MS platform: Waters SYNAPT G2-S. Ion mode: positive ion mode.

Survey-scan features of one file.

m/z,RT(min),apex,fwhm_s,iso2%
331.2615,9.65,1.3e3,42,-
581.4170,9.71,2.5e3,26,-
619.4194,9.71,2.3e3,46,-
493.3146,9.71,2.0e3,34,-
661.4288,9.71,1.8e3,38,-
655.4897,9.79,2.5e3,62,-
623.3771,9.79,2.4e3,38,-
475.3394,9.79,2.4e3,63,-
633.4331,9.79,2.2e3,79,-
708.4770,9.79,2.2e3,33,-
647.4505,9.79,2.2e3,71,-
573.3754,9.79,2.1e3,42,-
429.3735,9.79,2.1e3,21,-
745.4873,9.79,2.1e3,50,-
573.4168,9.79,2.0e3,67,-
615.4568,9.79,2.0e3,38,-
419.3133,9.79,2.0e3,59,-
515.3589,9.79,1.7e3,21,-
551.3970,9.79,1.5e3,24,-
276.2327,9.79,1.5e3,62,-
663.4437,9.85,2.2e3,29,-
120.9667,9.85,1.6e3,47,-
822.5814,9.85,1.5e3,34,-
358.9807,9.85,1.2e3,29,-
649.5007,9.91,2.4e3,46,-
577.4155,9.91,2.3e3,29,-
627.4617,9.91,2.1e3,33,-
626.4836,9.91,2.0e3,42,-
463.3406,9.91,1.6e3,59,-
701.4353,9.91,1.3e3,17,-
296.2956,9.99,1.9e3,84,-
713.4949,9.99,1.4e3,43,-
844.6308,10.06,2.2e3,43,-
573.4298,10.06,2.0e3,17,-
619.4651,10.06,1.2e3,38,-
589.4093,10.14,2.0e3,17,-
729.4886,10.14,1.9e3,71,-
616.4398,10.14,1.9e3,26,-
565.4199,10.14,1.9e3,45,-
439.3420,10.14,1.8e3,41,-
600.4452,10.14,1.8e3,50,-
557.3801,10.14,1.5e3,29,-
558.4021,10.14,1.4e3,24,-
678.5057,10.20,2.4e3,34,-
572.4143,10.20,2.1e3,38,-
708.5097,10.20,1.3e3,38,-
692.4949,10.20,1.3e3,29,-
283.0495,10.28,2.3e3,21,-
493.3264,10.28,1.9e3,26,-
385.0913,10.28,1.5e3,46,-
215.1266,10.28,1.4e3,87,-
607.4143,10.28,1.4e3,29,-
369.1180,10.28,1.3e3,21,-
145.9858,10.28,1.3e3,153,-
217.1053,10.34,2.3e3,227,-
549.4264,10.34,1.7e3,43,-
586.4307,10.34,1.7e3,46,-
332.3315,10.34,1.4e3,207,-
453.3579,10.40,2.2e3,21,-
104.9592,10.40,9.4e2,186,-
219.1390,10.40,8.4e2,58,-
611.3662,10.48,1.7e3,17,-
200.8632,10.48,1.0e3,190,-
633.5043,10.54,1.4e3,38,-
607.4635,10.54,1.3e3,33,-
155.1547,10.54,8.9e2,148,-
152.1189,10.54,8.6e2,177,-
273.1678,10.62,1.4e3,186,-
237.1714,10.62,9.1e2,116,-
316.7628,10.62,8.4e2,153,-
663.4517,10.68,2.2e3,46,-
606.4036,10.68,1.7e3,26,-
457.3286,10.68,1.6e3,21,-
628.4720,10.68,1.1e3,21,-
136.0219,10.68,1.1e3,174,-
184.8893,10.68,9.6e2,62,-
300.7882,10.68,8.0e2,41,-
135.1167,10.68,6.2e2,33,-
385.2720,10.68,5.8e2,34,-
213.1118,10.68,5.7e2,124,-
533.4183,10.77,2.2e3,41,-
719.6459,10.77,2.0e3,21,-
173.0792,10.77,1.6e3,186,-
649.4057,10.77,1.6e3,38,-
674.5863,10.77,1.5e3,67,-
634.5182,10.77,8.9e2,38,-
655.5046,10.77,8.7e2,33,-
649.4396,10.77,8.6e2,46,-
635.3906,10.83,1.8e3,21,-
690.4782,10.83,1.3e3,16,-
664.5136,10.83,1.1e3,50,-
140.1267,10.83,8.6e2,157,-
689.4665,10.89,1.7e3,38,-
633.5138,10.89,1.2e3,41,-
680.5215,10.89,9.2e2,62,-
278.0978,10.89,8.5e2,124,-
659.4996,10.97,2.1e3,41,-
656.4991,10.97,1.7e3,70,-
779.2366,10.97,1.6e3,41,-
665.4740,10.97,8.6e2,58,-
537.3558,10.97,8.2e2,29,-
662.4652,11.03,2.5e3,50,-
464.3733,11.03,1.8e3,25,-
459.2724,11.03,1.5e3,17,-
654.5082,11.03,1.2e3,53,-
377.1209,11.03,6.2e2,22,-
670.4754,11.11,2.4e3,91,-
783.1814,11.11,1.8e3,34,-
618.4339,11.11,1.1e3,29,-
373.1209,11.11,9.0e2,66,-
547.4315,11.11,8.9e2,42,-
781.6112,11.11,7.9e2,25,-
747.5563,11.11,7.4e2,29,-
714.5469,11.11,6.9e2,37,-
647.4536,11.17,2.1e3,21,-
663.4220,11.17,1.5e3,42,-
273.0946,11.17,1.4e3,186,-
254.0415,11.17,1.1e3,186,-
226.1600,11.17,7.5e2,92,-
692.5496,11.17,7.3e2,58,-
679.5101,11.17,6.9e2,50,-
209.1541,11.17,5.5e2,70,-
587.4782,11.25,1.9e3,79,-
645.4684,11.25,1.8e3,29,-
376.2592,11.25,1.4e3,191,-
603.4565,11.25,1.4e3,100,-
297.0460,11.25,9.2e2,21,-
656.5391,11.25,8.9e2,53,-
591.4980,11.25,6.1e2,78,-
717.5544,11.25,6.0e2,34,-
762.6067,11.25,6.0e2,51,-
733.5403,11.31,2.2e3,21,-
705.4909,11.31,1.9e3,29,-
663.4588,11.31,1.8e3,61,-
703.4551,11.31,1.7e3,53,-
455.3128,11.31,1.4e3,24,-
471.2871,11.31,1.2e3,17,-
357.1474,11.31,7.4e2,119,-
147.9838,11.31,6.6e2,90,-
684.5388,11.37,1.1e3,37,-
361.1473,11.37,9.7e2,182,-
694.4818,11.37,9.6e2,58,-
565.4961,11.37,9.0e2,41,-
619.4537,11.37,7.1e2,37,-
201.1131,11.37,4.5e2,29,-
137.1078,11.45,1.9e3,212,-
620.4664,11.45,1.6e3,25,-
692.4927,11.45,1.3e3,41,-
678.5063,11.45,9.7e2,61,-
577.4054,11.45,7.9e2,50,-
179.1183,11.45,6.8e2,33,-
635.5267,11.45,6.5e2,37,-
135.0926,11.45,5.8e2,46,-
745.5397,11.45,4.8e2,17,-
689.4776,11.51,2.4e3,46,-
678.5642,11.51,2.2e3,25,-
267.0002,11.51,1.4e3,25,-
605.4760,11.51,9.2e2,107,-
698.5959,11.51,8.1e2,58,-
561.4489,11.51,7.3e2,36,-
350.2656,11.51,6.6e2,104,-
715.4974,11.51,6.2e2,36,-
257.1376,11.51,6.0e2,63,-
123.0922,11.59,2.5e3,224,-
657.4654,11.59,2.0e3,29,-
627.4760,11.59,1.0e3,20,-
645.4451,11.59,9.4e2,33,-
646.4579,11.59,8.8e2,29,-
607.4463,11.59,8.8e2,100,-
701.5238,11.59,7.2e2,32,-
715.5486,11.59,6.0e2,29,-
469.3279,11.65,2.1e3,29,-
764.6299,11.65,1.9e3,24,-
787.7069,11.65,1.5e3,25,-
447.3464,11.65,1.2e3,16,-
692.5024,11.65,8.0e2,90,-
185.1159,11.65,6.7e2,71,-
184.8892,11.65,6.1e2,29,-
618.3312,11.65,6.0e2,37,-
147.0921,11.65,4.7e2,34,-
262.1802,11.65,4.6e2,37,-
485.3028,11.73,2.5e3,25,-
649.4890,11.73,2.4e3,20,-
340.3582,11.73,2.4e3,12,-
290.0750,11.73,2.1e3,212,-
689.5315,11.73,1.0e3,104,-
206.8764,11.73,9.7e2,157,-
661.4426,11.73,9.0e2,46,-
712.6060,11.73,8.3e2,41,-
715.5158,11.73,7.3e2,41,-
701.4944,11.73,6.5e2,29,-
703.5605,11.73,6.2e2,37,-
726.6243,11.73,6.1e2,46,-
699.5255,11.73,6.0e2,37,-
830.6729,11.73,5.0e2,24,-
264.0259,11.79,1.4e3,145,-
675.4762,11.79,1.3e3,128,-
705.5064,11.79,1.3e3,53,-
670.5610,11.79,9.3e2,83,-
643.4569,11.79,8.9e2,29,-
